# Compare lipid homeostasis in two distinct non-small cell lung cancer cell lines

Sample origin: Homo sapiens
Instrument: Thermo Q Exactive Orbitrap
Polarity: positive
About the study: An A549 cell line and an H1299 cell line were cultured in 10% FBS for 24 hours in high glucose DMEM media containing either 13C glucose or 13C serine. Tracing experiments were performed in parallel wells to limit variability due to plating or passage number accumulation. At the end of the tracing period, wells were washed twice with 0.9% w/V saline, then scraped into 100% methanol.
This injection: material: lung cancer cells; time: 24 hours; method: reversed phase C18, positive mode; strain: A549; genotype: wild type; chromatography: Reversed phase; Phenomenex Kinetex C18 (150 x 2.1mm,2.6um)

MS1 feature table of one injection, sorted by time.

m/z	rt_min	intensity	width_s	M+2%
891.6386	12.52	4.7e5	10	-
853.6005	12.52	3.6e5	6	-
512.3990	12.52	3.4e5	20	-
904.5987	12.52	3.0e5	6	-
641.4784	12.52	2.6e5	23	-
1042.9250	12.52	2.5e5	11	-
827.6180	12.54	1.7e6	11	-
769.6727	12.54	1.1e6	7	-
1222.3444	12.54	8.4e5	4	40
771.6811	12.54	8.2e5	7	54
850.5912	12.54	8.1e5	7	-
767.6729	12.54	7.9e5	7	-
1220.3460	12.54	6.7e5	4	-
879.6896	12.54	5.5e5	7	60
892.5554	12.54	4.4e5	8	-
829.5536	12.54	3.6e5	5	62
916.6020	12.54	3.3e5	14	-
516.2079	12.54	2.4e5	18	-
825.6084	12.55	3.0e6	8	-
846.6404	12.55	1.1e6	7	-
572.4878	12.55	1.1e6	8	-
775.5839	12.55	1.0e6	3	-
831.6794	12.55	9.4e5	8	-
826.5465	12.55	7.4e5	6	-
874.6727	12.55	6.8e5	7	-
894.5589	12.55	4.7e5	5	-
895.5654	12.55	4.4e5	15	-
386.2376	12.55	3.9e5	29	-
833.6871	12.55	3.5e5	6	-
383.3151	12.55	3.5e5	13	-
577.4439	12.55	3.1e5	3	-
828.5462	12.55	2.5e5	5	-
827.6657	12.56	3.4e6	8	58
821.6486	12.56	2.7e6	7	-
818.6028	12.56	2.4e6	7	-
803.5638	12.56	2.1e6	11	-
820.5228	12.56	1.7e6	5	16
772.5235	12.56	1.2e6	6	-
790.5594	12.56	1.2e6	16	-
823.5338	12.56	9.3e5	5	50
587.5389	12.56	7.4e5	8	-
500.4381	12.56	6.5e5	23	-
840.5831	12.56	5.4e5	4	-
635.5397	12.56	3.8e5	3	-
390.2760	12.56	3.2e5	7	-
329.1934	12.56	2.9e5	23	-
367.1095	12.56	2.7e5	7	-
907.6103	12.56	2.6e5	4	-
441.2969	12.56	2.5e5	16	-
792.5868	12.58	1.7e6	6	-
734.5779	12.58	5.9e5	11	-
490.4176	12.58	5.3e5	24	-
331.2477	12.58	2.7e5	6	-
816.5514	12.59	1.8e6	6	-
735.6073	12.59	8.1e5	5	73
819.5597	12.59	6.5e5	6	-
807.5633	12.59	5.1e5	13	-
838.5339	12.59	3.6e5	7	-
855.5831	12.59	3.3e5	9	-
742.6244	12.59	2.9e5	5	-
303.2163	12.59	2.9e5	17	-
740.5585	12.60	1.8e6	6	-
723.5634	12.60	1.3e6	5	32
742.5357	12.60	1.2e6	6	-
734.6067	12.60	9.3e5	5	-
809.6657	12.60	9.1e5	8	-
804.5620	12.60	8.0e5	14	63
743.5692	12.60	7.3e5	8	-
739.5937	12.60	6.2e5	10	-
693.6134	12.60	5.4e5	9	-
821.5673	12.60	5.4e5	5	-
548.5393	12.60	5.1e5	7	-
737.5862	12.60	4.5e5	8	-
845.5476	12.60	4.0e5	4	-
579.5342	12.60	3.8e5	6	-
365.3022	12.60	2.7e5	14	-
789.6938	12.62	3.4e6	6	52
793.6146	12.62	2.8e6	6	-
807.6328	12.62	2.8e6	10	-
824.6108	12.62	1.6e6	13	-
869.5950	12.62	3.8e5	6	-
879.6290	12.62	3.8e5	5	-
853.5696	12.62	3.6e5	10	-
801.6403	12.63	1.9e6	3	-
793.7063	12.63	7.6e5	6	-
846.5988	12.63	4.6e5	7	-
817.6714	12.63	4.5e5	9	-
1535.1302	12.63	3.5e5	6	-
904.8243	12.63	3.4e5	15	-
967.8776	12.63	3.2e5	11	-
1516.1503	12.63	3.0e5	3	-
611.5392	12.64	2.4e6	6	14
1507.1178	12.64	1.5e6	4	57
473.3982	12.64	1.4e6	6	-
790.5091	12.64	1.2e6	5	-
392.2918	12.64	1.1e6	6	-
1504.1095	12.64	1.0e6	5	80
487.2915	12.64	8.6e5	6	-
788.6602	12.64	6.7e5	6	-
793.5211	12.64	6.6e5	3	-
361.2730	12.64	6.3e5	6	-
1526.0894	12.64	5.8e5	5	87
1342.9269	12.64	3.6e5	3	-
1549.1706	12.64	3.5e5	3	-
797.6914	12.64	3.3e5	7	-
866.5859	12.64	3.2e5	4	-
1549.0766	12.64	2.8e5	3	-
881.6360	12.64	2.6e5	5	-
607.3905	12.66	2.3e6	6	-
680.4798	12.66	1.8e6	5	-
735.6607	12.66	1.8e6	8	16
816.5867	12.66	1.8e6	6	-
767.4389	12.66	1.3e6	6	-
614.5498	12.66	1.2e6	6	26
721.5067	12.66	1.0e6	6	-
484.2816	12.66	1.0e6	6	-
701.4076	12.66	9.1e5	6	-
327.0775	12.66	8.1e5	6	-
738.5895	12.66	5.3e5	11	-
854.4804	12.66	4.4e5	5	-
364.2832	12.66	4.2e5	6	-
890.6518	12.66	3.9e5	6	-
285.2419	12.66	3.7e5	3	-
915.6469	12.66	3.5e5	5	-
665.5692	12.66	3.4e5	17	-
703.5757	12.66	3.2e5	5	-
1537.1324	12.66	3.0e5	4	-
321.2268	12.66	3.0e5	6	-
800.5357	12.67	1.5e6	5	-
893.6649	12.67	1.3e6	6	60
808.6357	12.67	1.2e6	11	-
892.6613	12.67	1.0e6	5	-
878.5235	12.67	6.6e5	6	-
820.5831	12.67	5.7e5	4	-
708.5113	12.67	5.2e5	6	-
558.5084	12.67	4.9e5	3	-
495.2656	12.67	4.9e5	6	-
533.5286	12.67	4.7e5	12	-
842.6018	12.67	4.7e5	8	-
917.6544	12.67	4.5e5	4	-
897.6779	12.67	3.2e5	5	-
262.9809	12.67	2.4e5	6	-
733.5769	12.68	1.8e6	12	-
523.4712	12.68	1.7e6	6	-
563.4632	12.68	7.2e5	6	-
795.6855	12.68	3.8e5	6	-
794.7209	12.70	1.6e6	28	20
814.5317	12.70	1.2e6	4	-
789.6639	12.70	1.1e6	7	-
891.6568	12.70	8.6e5	9	-
696.6499	12.70	5.9e5	10	-
313.2731	12.70	4.5e5	14	-
534.5318	12.70	3.5e5	7	-
842.6407	12.71	3.0e6	22	-
863.6290	12.71	1.3e6	20	-
629.5495	12.71	1.2e6	6	24
1498.1281	12.71	3.5e5	3	-
515.4120	12.72	1.2e6	6	-
1523.1190	12.72	5.9e5	3	-
1501.1337	12.74	5.8e5	4	-
734.6061	12.74	4.5e5	6	-
742.5659	12.74	3.7e5	4	-
790.5325	12.75	3.1e6	8	-
784.3244	12.75	2.1e6	7	-
814.7053	12.75	1.2e6	5	-
1495.1419	12.75	1.1e6	6	-
618.5929	12.75	8.3e5	6	-
1534.1729	12.75	7.2e5	3	-
620.5997	12.75	6.5e5	6	-
784.5218	12.75	6.1e5	7	-
828.5758	12.75	5.4e5	10	-
1527.1485	12.75	4.9e5	4	-
803.0725	12.75	4.3e5	6	-
737.6137	12.75	4.1e5	7	-
537.3940	12.75	4.0e5	4	-
850.6295	12.75	4.0e5	9	-
615.5827	12.75	3.9e5	7	-
708.6094	12.75	3.4e5	153	-
777.5816	12.76	1.5e6	6	-
610.5656	12.76	1.5e6	6	-
785.6078	12.76	1.4e6	6	-
815.7077	12.76	1.4e6	5	59
1583.2448	12.76	9.6e5	4	-
1514.1112	12.76	8.8e5	6	-
1537.1840	12.76	8.7e5	3	55
1517.1255	12.76	8.5e5	6	94
1492.1300	12.76	8.1e5	6	-
680.3383	12.76	7.8e5	6	-
616.5870	12.76	7.6e5	6	-
323.3300	12.76	7.2e5	3	-
1568.1942	12.76	7.0e5	5	88
905.6457	12.76	6.9e5	8	72
861.7051	12.76	6.5e5	8	-
340.0041	12.76	6.0e5	4	-
617.5897	12.76	6.0e5	6	-
614.5790	12.76	5.9e5	6	-
433.2975	12.76	5.7e5	11	-
1564.1795	12.76	5.6e5	4	97
1574.2136	12.76	4.8e5	4	-
904.6412	12.76	4.7e5	7	-
898.6228	12.76	4.7e5	10	-
369.3831	12.76	4.5e5	312	-
613.5769	12.76	4.5e5	6	-
857.6960	12.76	4.3e5	14	-
1536.1804	12.76	3.9e5	5	-
1589.1732	12.76	3.7e5	4	-
848.6100	12.76	3.5e5	6	-
892.6010	12.78	2.5e6	8	32
895.6105	12.78	2.3e6	7	39
847.6646	12.78	2.1e6	8	-
850.6725	12.78	1.6e6	9	-
1579.2354	12.78	1.1e6	4	97
812.1020	12.78	1.0e6	7	79
817.1159	12.78	8.9e5	5	-
1582.1516	12.78	8.5e5	6	57
818.1215	12.78	8.0e5	6	-
1576.2181	12.78	7.7e5	4	-
812.5435	12.78	7.6e5	43	-
1598.2013	12.78	7.6e5	5	-
1556.1561	12.78	7.3e5	6	104
621.6284	12.78	5.9e5	4	-
820.1296	12.78	5.7e5	6	-
1595.1954	12.78	5.5e5	4	-
858.7007	12.78	5.4e5	10	-
1529.1543	12.78	5.3e5	4	-
1613.2533	12.78	4.9e5	6	-
1591.2713	12.78	4.6e5	3	-
622.6062	12.78	4.4e5	4	-
832.6755	12.78	4.4e5	10	-
1525.1396	12.78	3.7e5	6	-
735.5655	12.78	3.6e5	22	-
829.6659	12.79	1.7e6	8	-
826.5703	12.79	1.6e6	7	-
829.5809	12.79	1.1e6	9	63
902.6344	12.79	6.3e5	7	-
864.7154	12.79	5.8e5	5	-
639.5909	12.79	5.7e5	11	-
809.6279	12.79	5.7e5	7	-
808.6255	12.79	5.7e5	7	-
1603.2200	12.79	5.6e5	5	109
820.5703	12.79	4.5e5	8	-
901.6326	12.79	4.4e5	8	-
860.7075	12.79	3.4e5	3	-
666.6590	12.79	2.6e5	60	-
719.5679	12.81	1.3e6	7	29
818.5679	12.81	1.3e6	9	-
802.6044	12.81	1.3e6	5	-
738.5405	12.81	1.0e6	7	-
852.6780	12.81	8.6e5	13	-
820.6960	12.81	7.7e5	4	-
825.7109	12.81	7.4e5	5	51
811.0976	12.81	6.6e5	8	-
878.5880	12.81	6.4e5	8	-
806.6172	12.81	6.0e5	6	-
824.7113	12.81	4.0e5	7	-
974.6035	12.81	3.9e5	8	-
568.3347	12.81	3.6e5	6	-
1155.7235	12.81	3.4e5	3	-
601.5217	12.81	3.4e5	15	-
837.6618	12.82	1.3e6	7	-
849.6643	12.82	1.0e6	27	-
819.6930	12.82	8.7e5	6	-
821.5739	12.82	7.5e5	9	83
881.5957	12.82	6.3e5	11	95
885.6105	12.82	3.8e5	7	-
762.5284	12.82	2.6e5	15	-
641.5970	12.83	2.8e6	7	-
761.6529	12.83	2.7e6	7	31
868.5548	12.83	1.8e6	8	54
871.5653	12.83	1.6e6	8	64
663.5785	12.83	8.2e5	8	-
783.6351	12.83	8.1e5	7	-
587.5337	12.83	5.6e5	6	-
780.6307	12.83	5.3e5	7	-
782.7229	12.83	4.9e5	27	-
1152.7133	12.83	3.7e5	7	-
832.5887	12.83	3.6e5	3	-
860.6135	12.85	1.5e6	8	-
823.7075	12.85	9.5e5	7	-
898.5842	12.85	8.6e5	15	-
819.5694	12.85	7.9e5	14	-
592.4899	12.85	7.0e5	9	-
880.5948	12.85	5.8e5	6	-
822.7036	12.85	5.4e5	6	-
552.4975	12.85	4.8e5	6	-
700.6470	12.85	4.3e5	8	-
915.6529	12.85	4.1e5	7	-
314.2675	12.85	3.8e5	8	-
597.5680	12.85	3.3e5	9	-
602.5229	12.85	3.3e5	10	-
598.5096	12.85	2.9e5	9	-
562.5308	12.85	2.7e5	6	-
595.5611	12.85	2.7e5	9	-
560.5243	12.85	2.6e5	9	-
769.5846	12.86	5.7e5	8	-
853.6774	12.87	1.0e6	21	-
746.6035	12.87	9.1e5	4	-
816.5544	12.87	7.2e5	11	-
770.6788	12.87	3.3e5	9	-
884.6087	12.87	2.8e5	8	-
634.5752	12.87	2.6e5	6	-
794.5692	12.89	2.9e6	9	-
895.5747	12.89	1.1e6	12	73
918.6164	12.89	7.4e5	9	35
631.5656	12.89	4.5e5	11	-
815.5552	12.89	4.0e5	16	-
752.6376	12.89	3.5e5	6	-
924.5997	12.89	3.3e5	8	-
738.6590	12.89	2.8e5	12	-
881.7561	12.89	2.6e5	51	-
907.6149	12.89	2.6e5	9	-
894.5714	12.90	9.1e5	9	-
899.5868	12.90	7.4e5	10	39
584.5246	12.90	5.2e5	11	-
921.6305	12.90	4.4e5	10	63
852.5880	12.90	3.6e5	7	54
742.5738	12.92	5.7e5	10	-
806.5676	12.92	4.1e5	7	-
787.6688	12.93	2.3e6	9	-
773.6569	12.93	1.6e6	7	32
589.4800	12.93	9.9e5	10	-
666.5063	12.93	2.7e5	6	-
784.5861	12.95	1.6e6	7	-
809.6520	12.95	8.8e5	6	-
549.4874	12.95	7.9e5	11	-
313.2732	12.95	7.5e5	9	-
889.6398	12.95	4.3e5	13	-
316.2832	12.95	3.6e5	9	-
921.5877	12.95	3.4e5	10	-
661.5510	12.95	3.0e5	5	-
827.6771	12.96	2.1e6	10	-
824.6635	12.96	1.7e6	10	-
826.6734	12.96	1.6e6	10	-
869.6650	12.96	1.0e6	12	76
798.5386	12.96	9.9e5	7	-
537.4876	12.96	9.3e5	8	-
873.6792	12.96	5.5e5	10	77
877.6924	12.96	5.4e5	10	103
881.7059	12.96	5.0e5	6	42
826.6340	12.96	4.9e5	5	-
876.6903	12.96	4.5e5	10	-
886.6278	12.96	3.2e5	22	-
831.6907	12.97	2.2e6	11	54
803.5671	12.97	1.3e6	6	37
790.5616	12.97	8.1e5	65	-
835.7004	12.97	5.7e5	11	-
846.6496	12.97	5.4e5	8	-
822.5413	12.97	4.7e5	6	-
825.5512	12.97	2.9e5	6	-
800.5557	12.99	2.1e6	6	-
825.6674	12.99	1.8e6	7	-
851.6620	12.99	1.6e6	15	-
868.6605	12.99	7.3e5	22	-
879.6106	12.99	3.2e5	5	-
840.5492	12.99	3.2e5	5	-
811.7053	12.99	3.1e5	4	-
892.6540	12.99	2.5e5	15	-
848.7702	12.99	2.5e5	28	-
828.6643	13.00	1.8e6	4	-
788.6702	13.00	1.5e6	10	57
613.5511	13.00	5.9e5	13	-
836.6932	13.00	4.2e5	6	-
842.7088	13.00	3.5e5	6	-
732.5515	13.00	3.3e5	18	-
813.7127	13.00	2.4e5	3	-
782.6498	13.02	1.7e6	6	-
766.5746	13.02	1.5e6	6	-
707.5693	13.02	1.1e6	7	-
778.6533	13.02	9.8e5	7	-
704.5578	13.02	9.0e5	6	21
717.6059	13.02	7.9e5	10	75
715.5967	13.02	6.9e5	8	-
838.6912	13.02	6.8e5	8	-
620.5975	13.02	6.3e5	6	30
792.6836	13.02	5.6e5	6	-
840.7013	13.02	5.5e5	5	-
1294.3648	13.02	5.5e5	4	-
713.5892	13.02	4.3e5	6	-
714.5922	13.02	4.1e5	7	-
726.5403	13.02	3.5e5	8	-
729.5505	13.02	3.1e5	5	-
738.5854	13.02	3.1e5	19	-
737.5768	13.02	3.0e5	8	-
739.5884	13.02	2.9e5	10	94
578.5133	13.02	2.6e5	11	-
619.5084	13.02	2.5e5	10	-
712.5867	13.03	2.8e5	7	-
859.6649	13.03	2.6e5	10	-
804.5911	13.06	7.3e5	6	-
809.6103	13.06	4.7e5	6	-
639.4962	13.06	3.3e5	5	-
634.5401	13.06	2.9e5	4	-
826.5715	13.06	2.4e5	3	-
577.4804	13.08	7.2e5	6	-
618.5060	13.08	6.3e5	12	-
518.4490	13.08	6.1e5	58	-
490.4175	13.08	5.7e5	33	-
806.5986	13.08	4.1e5	6	-
725.6352	13.08	2.4e5	7	-
822.6007	13.09	1.3e6	9	-
